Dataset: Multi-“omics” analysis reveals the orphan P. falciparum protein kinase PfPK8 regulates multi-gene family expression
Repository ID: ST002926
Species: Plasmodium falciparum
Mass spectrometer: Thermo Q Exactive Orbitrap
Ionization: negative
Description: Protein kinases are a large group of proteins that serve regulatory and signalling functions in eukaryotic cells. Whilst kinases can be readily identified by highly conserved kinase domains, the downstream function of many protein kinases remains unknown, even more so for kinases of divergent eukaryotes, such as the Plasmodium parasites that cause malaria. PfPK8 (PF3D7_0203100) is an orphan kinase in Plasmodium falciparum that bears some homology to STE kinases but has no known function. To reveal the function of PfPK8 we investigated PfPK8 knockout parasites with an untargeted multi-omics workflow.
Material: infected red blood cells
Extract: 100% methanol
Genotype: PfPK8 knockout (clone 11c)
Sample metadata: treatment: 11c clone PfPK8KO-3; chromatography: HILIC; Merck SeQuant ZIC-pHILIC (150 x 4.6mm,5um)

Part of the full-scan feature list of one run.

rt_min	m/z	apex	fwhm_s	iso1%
14.84	152.012	9.7e5	12	-
14.84	365.125	9.6e5	9	14
14.84	200.069	6.3e5	11	-
14.86	548.191	1.3e6	9	19
14.86	280.036	1.1e6	11	6
14.86	506.094	5.9e5	12	19
14.86	167.035	5.1e5	12	-
14.87	95.961	4.9e5	13	-
14.89	243.099	2.8e6	13	-
14.92	694.260	4.9e5	9	24
14.93	511.194	6.1e5	10	14
14.97	145.062	2.4e7	11	6
14.97	261.038	6.8e6	12	7
14.97	328.128	2.2e6	10	13
14.97	291.131	6.9e5	8	12
14.98	127.051	9.1e5	11	5
15.00	168.043	1.8e6	21	-
15.08	334.033	1.4e6	12	13
15.08	290.043	7.9e5	11	10
15.10	429.058	4.7e6	12	13
15.10	211.001	7.9e5	13	6
15.11	189.052	1.2e6	13	-
15.13	171.041	2.1e6	13	8
15.14	276.988	3.5e6	13	6
15.16	145.014	2.1e7	14	6
15.16	229.083	1.9e7	15	10
15.16	131.046	6.8e6	14	4
15.17	347.040	3.8e6	13	12
15.17	101.024	2.9e6	14	5
15.17	487.100	2.2e6	14	18
15.17	428.026	6.9e5	12	-
15.17	113.036	4.5e5	14	4
15.21	597.350	4.8e5	17	34
15.26	483.184	2.1e6	14	22
15.26	203.067	1.3e6	13	8
15.31	242.151	1.6e6	19	13
15.32	229.012	1.3e6	16	5
15.32	96.969	6.8e5	7	-
15.35	514.325	6.9e5	15	28
15.35	233.078	5.5e5	15	9
15.44	219.062	8.4e5	9	8
15.46	246.073	7.1e5	11	9
15.47	326.989	6.9e5	8	6
15.47	314.906	6.6e5	14	-
15.47	216.928	4.9e5	10	-
15.50	412.883	9.0e5	15	-
15.50	510.859	5.1e5	14	-
15.54	96.960	4.9e5	11	-
15.57	390.900	7.8e6	14	1
15.57	488.877	3.8e6	13	-
15.57	610.800	1.0e6	13	7
15.57	420.021	5.5e5	11	14
15.57	194.961	5.2e5	4	-
15.59	96.969	5.5e7	7	-
15.59	292.923	2.4e7	14	1
15.59	586.854	1.9e6	12	-
15.59	322.045	1.7e6	12	11
15.59	512.822	1.7e6	13	7
15.59	414.846	1.2e6	11	8
15.59	214.049	9.8e5	14	-
15.59	684.831	9.4e5	10	-
15.59	194.928	8.7e5	7	-
15.59	194.970	6.3e5	7	-
15.59	133.003	5.5e5	10	-
15.59	782.808	5.4e5	10	-
15.60	317.058	2.6e6	13	12
15.60	158.025	5.9e5	12	-
15.60	98.974	5.3e5	13	-
15.62	194.946	4.7e7	14	0
15.62	176.936	1.7e7	14	-
15.62	415.035	9.1e5	11	12
15.62	158.925	5.3e5	13	-
15.63	133.014	2.6e7	15	5
15.63	115.004	1.8e6	14	5
15.63	96.976	1.4e6	12	-
15.63	230.991	9.2e5	14	3
15.63	96.964	8.5e5	7	-
15.65	96.963	1.4e6	7	-
15.65	104.035	7.0e5	13	-
15.65	96.979	5.4e5	7	-
15.70	133.024	6.0e5	11	-
15.72	531.919	1.4e6	10	-
15.72	629.896	9.1e5	9	4
15.72	727.873	6.1e5	8	9
15.72	259.022	5.4e5	15	8
15.73	433.942	8.4e5	15	-
15.75	770.916	7.9e5	10	9
15.77	672.938	9.5e5	12	8
15.78	140.012	1.6e7	13	2
15.78	237.989	4.3e6	15	3
15.78	335.966	1.0e6	14	-
15.78	574.962	6.4e5	11	6
15.78	813.958	5.8e5	11	13
15.78	911.935	4.6e5	10	11
15.80	281.031	8.1e5	10	4
15.80	715.981	5.7e5	9	10
15.84	333.059	4.8e5	11	12
15.88	346.126	5.3e5	12	16
15.98	387.010	6.3e5	11	9
15.99	565.048	6.2e6	12	19
15.99	289.033	1.1e6	12	9
16.11	445.053	5.8e6	12	14
16.11	402.995	1.3e6	12	11
16.14	184.002	1.6e6	12	4
16.14	281.979	5.5e5	12	-
16.18	96.969	4.2e6	19	-
16.24	387.117	2.3e6	13	15
16.26	189.052	2.2e6	11	7
16.33	260.125	1.2e6	12	10
16.36	175.036	3.7e6	12	5
16.36	132.030	1.5e6	12	-
16.41	362.051	3.0e6	12	12
16.48	742.069	7.0e5	13	25
16.48	275.089	5.2e5	12	14
16.50	96.969	2.9e6	6	-
16.56	259.022	1.7e6	13	7
16.56	372.141	1.5e6	12	19
16.60	184.986	7.2e5	24	4
16.68	241.012	8.4e5	11	6
16.72	202.120	4.6e5	16	9
16.79	338.067	8.7e5	11	14
16.79	425.081	5.7e5	12	15
16.91	96.960	1.7e6	9	-
16.92	261.073	1.0e6	20	11
16.94	179.056	1.3e6	12	7
16.96	259.022	1.6e6	11	7
16.99	549.297	1.2e6	68	26
16.99	775.466	5.1e5	78	-
16.99	356.989	4.8e5	11	10
17.01	96.960	2.4e6	6	-
17.04	247.057	2.2e6	12	9
17.04	345.023	5.1e5	11	12
17.04	229.047	4.7e5	12	9
17.14	611.145	3.5e6	13	26
17.14	709.115	8.6e5	12	28
17.36	173.009	4.8e5	14	8
17.43	96.960	5.3e6	7	-
17.45	194.937	6.0e5	57	-
17.50	194.928	9.3e6	12	-
17.50	96.960	6.6e6	8	0
17.50	216.909	2.0e6	15	-
17.50	196.923	8.4e5	10	-
17.50	118.942	5.7e5	50	-
17.70	191.020	8.3e6	14	7
17.70	354.061	1.1e6	12	12
18.00	96.960	1.5e6	27	-
18.06	96.969	1.1e6	11	-
18.09	422.088	4.8e5	11	18
18.33	96.969	1.0e6	15	-
18.48	96.969	1.0e6	6	-
18.65	96.969	1.0e6	15	-
18.67	96.960	9.0e5	11	-
18.98	96.969	8.6e5	6	-
19.00	96.960	7.6e5	26	-
19.05	96.969	8.5e5	5	-
19.22	96.969	8.7e5	14	-
19.42	96.969	8.1e5	10	-
19.54	514.326	5.6e5	158	-
19.56	96.960	6.1e5	21	-
19.62	96.969	7.9e5	10	-
19.66	451.329	1.3e6	137	29
19.77	513.329	6.1e5	160	-
19.81	225.161	6.8e5	348	-
19.97	96.969	7.4e5	28	-
19.99	96.960	6.1e5	29	-
20.34	96.969	6.4e5	7	-
20.41	96.969	6.6e5	7	-
20.43	96.960	5.5e5	21	-
20.68	96.960	5.6e5	10	-
20.78	96.969	6.0e5	11	-
20.97	96.969	5.8e5	5	-
21.07	96.969	6.0e5	5	-
21.10	307.151	5.1e5	29	15
21.12	96.960	5.3e5	30	-
21.59	96.960	4.8e5	44	-
21.62	96.969	4.9e5	14	-
21.87	96.969	4.6e5	6	-
21.96	96.969	4.7e5	6	-
22.24	96.969	4.7e5	23	-
22.52	96.969	4.6e5	10	-
22.61	96.969	4.6e5	5	-
22.68	145.098	3.5e6	11	7
22.70	96.969	4.8e5	5	-
23.66	347.216	5.9e5	16	-
23.66	195.086	5.3e5	28	-
23.67	173.104	8.3e6	19	7
23.67	131.083	6.3e5	19	6
26.00	100.985	1.2e7	5	-
26.10	100.993	5.4e5	15	-
26.13	100.976	4.5e5	16	-
26.15	228.908	5.4e5	13	-
26.16	100.985	2.7e7	11	-
26.16	122.958	6.5e5	14	-
26.16	732.093	4.5e5	9	-
26.18	400.868	2.8e7	15	6
26.18	348.388	1.0e6	13	58
26.18	96.988	9.3e5	18	-
26.18	362.891	5.5e5	14	-
26.18	590.814	4.6e5	13	-
26.20	440.860	8.6e6	15	5
26.20	612.796	6.1e6	15	7
26.20	506.832	6.1e6	15	8
26.20	268.924	3.9e6	16	3
26.20	150.962	1.8e6	16	-
26.20	930.689	1.6e6	18	16
26.20	256.927	1.0e6	16	-
26.20	188.921	7.6e5	15	-
26.20	738.759	7.4e5	15	-
26.20	100.979	6.5e5	12	-
26.20	336.900	6.2e5	15	-
26.20	296.921	4.9e5	15	-
26.21	162.960	1.3e7	17	-
26.21	367.882	8.4e6	13	5
26.21	188.957	1.1e6	5	-
26.21	100.992	8.5e5	10	-
26.21	665.778	8.2e5	17	-
26.21	188.917	6.0e5	17	-
26.21	294.939	5.7e5	9	-
26.21	246.942	5.5e5	15	-
26.23	228.932	3.9e7	16	3
26.23	122.968	3.5e7	17	-
26.23	144.975	1.3e7	19	-
26.23	347.886	1.1e7	13	5
26.23	184.968	1.1e7	19	-
26.23	140.978	7.8e6	19	1
26.23	312.914	6.2e6	16	4
26.23	824.725	3.9e6	14	11
26.23	546.824	2.5e6	14	7
26.23	272.922	2.4e6	15	-
26.23	314.900	1.4e6	12	-
26.23	559.814	1.2e6	15	19
26.23	356.904	8.3e5	15	-
26.23	632.793	8.2e5	16	-
26.23	401.370	7.6e5	13	-
26.23	791.741	7.3e5	7	-
26.23	368.384	7.2e5	13	61
26.23	453.850	6.3e5	15	-
26.23	1014.671	6.2e5	16	-
26.23	526.829	5.8e5	11	-
26.23	295.405	4.6e5	13	-
26.24	188.939	5.1e7	16	2
26.24	100.985	3.0e7	4	1
26.24	294.903	2.9e7	16	4
26.24	334.896	2.5e7	15	5
26.24	166.957	1.6e7	17	3
26.24	206.950	1.3e7	17	-
26.24	190.955	2.4e6	16	-
26.24	484.850	2.2e6	13	-
26.24	378.886	2.0e6	14	5
26.24	168.973	1.3e6	16	-
26.24	579.811	1.0e6	14	18
26.24	389.877	7.3e5	11	-
26.24	440.885	6.5e5	15	-
26.24	908.707	5.8e5	15	-
26.26	718.761	1.7e6	16	-
26.26	685.776	8.9e5	18	-
26.26	771.743	5.9e5	17	-
26.26	1036.653	4.8e5	22	-
26.66	204.913	4.7e5	8	3
26.88	220.887	6.4e5	30	-
26.89	100.965	7.8e5	18	-
26.89	116.951	6.1e5	14	-
26.89	144.954	5.1e5	17	-
26.92	116.960	2.2e7	20	1
26.92	160.949	1.3e7	20	3
26.92	430.739	4.7e5	15	-
26.94	236.861	9.3e6	16	2
26.94	198.905	4.1e6	16	2
26.94	154.915	3.9e6	18	1
26.94	292.828	1.3e6	15	-
26.94	260.906	1.2e6	16	4
26.94	216.916	1.1e6	17	-
26.94	298.862	1.1e6	14	-
26.94	254.872	4.5e5	14	-
26.96	374.773	1.3e6	14	4
26.98	336.818	2.2e6	16	4
26.98	436.774	1.1e6	16	6
26.98	398.818	5.1e5	16	-
27.01	116.968	5.3e5	7	-
27.86	293.176	2.6e6	11	19
27.91	171.139	5.4e5	21	11
28.00	94.980	1.2e6	9	-
28.02	166.054	1.0e6	27	6
28.03	109.004	5.2e5	10	-
28.13	114.936	9.3e5	6	-
28.13	112.978	4.6e5	10	-
28.22	114.936	1.5e6	6	-
28.25	112.994	5.3e5	18	-
28.29	277.145	6.8e5	28	19
28.32	213.161	3.7e6	38	-
28.32	114.936	2.7e6	6	-
28.32	311.235	4.7e5	36	-
28.35	513.329	1.5e7	36	52
28.35	225.161	1.0e7	38	13
28.35	283.264	8.0e6	32	18
28.35	399.250	3.7e6	35	24
28.35	109.004	1.6e6	31	-
28.35	143.083	8.4e5	50	-
28.35	439.329	6.6e5	33	-
28.35	339.200	5.3e5	29	-
28.35	227.140	5.0e5	35	-
28.38	227.225	1.4e6	7	-
28.38	255.261	9.4e5	7	-
28.38	227.171	6.7e5	6	-
28.39	741.503	1.9e6	32	-
28.39	367.224	7.5e5	33	-
28.39	207.012	6.1e5	14	8
28.42	453.335	1.3e6	36	11
28.44	227.178	1.5e6	7	13
28.44	255.204	8.1e5	7	-
28.44	227.232	8.0e5	4	-
28.44	255.269	5.4e5	4	-
28.44	112.977	4.6e5	7	-
28.46	740.500	7.4e6	33	-
28.46	241.156	1.7e6	44	-
28.46	227.220	9.4e5	8	-
28.47	451.329	2.8e7	37	28
28.47	114.936	4.1e6	9	2
28.47	312.172	5.8e5	23	-
28.49	678.500	8.2e6	31	22
28.49	279.233	2.8e6	27	-
28.49	241.217	1.4e6	22	20
28.49	265.148	1.1e6	24	-
28.49	269.249	7.3e5	29	-
28.49	200.174	7.1e5	18	-
28.50	227.225	2.0e6	5	15
28.50	281.249	1.5e6	28	-
28.50	255.261	1.0e6	5	-
28.54	227.202	1.1e8	22	15
28.54	255.233	5.4e7	29	18
28.54	677.497	2.0e7	31	-
28.54	199.170	5.8e6	18	-
28.54	311.169	2.9e6	26	-
28.54	325.184	2.1e6	28	26
28.54	116.934	2.1e6	30	-
28.54	212.075	1.3e6	16	13
28.54	369.251	1.1e6	33	26
28.54	271.228	7.5e5	14	-
28.54	253.217	6.2e5	22	-
28.54	280.236	6.1e5	25	-
28.54	297.243	5.7e5	20	-
28.55	739.498	1.6e7	31	-
28.55	114.936	4.2e6	6	-
28.55	487.306	2.0e6	34	30
28.55	297.153	1.1e6	23	21
28.55	467.324	7.2e5	36	-
28.55	213.186	4.8e5	20	-
28.55	713.474	4.6e5	39	-
28.57	227.177	1.9e6	4	13
28.57	227.220	1.4e6	4	16
28.57	391.284	7.4e5	15	33
28.57	255.204	7.0e5	4	-
28.57	255.255	6.8e5	17	-
28.57	123.902	5.9e5	36	-
28.57	112.978	4.5e5	7	-
28.58	135.945	7.5e5	33	-
28.60	227.165	4.5e5	18	-
28.63	227.232	9.3e5	7	-
29.17	213.115	4.7e5	23	-
29.80	109.004	1.1e6	49	-
30.18	109.004	1.2e6	5	-
30.30	109.004	1.1e6	7	-
30.36	109.004	1.2e6	9	-
30.57	109.004	1.2e6	7	-
30.67	109.004	1.2e6	11	-
30.98	109.004	1.3e6	48	-
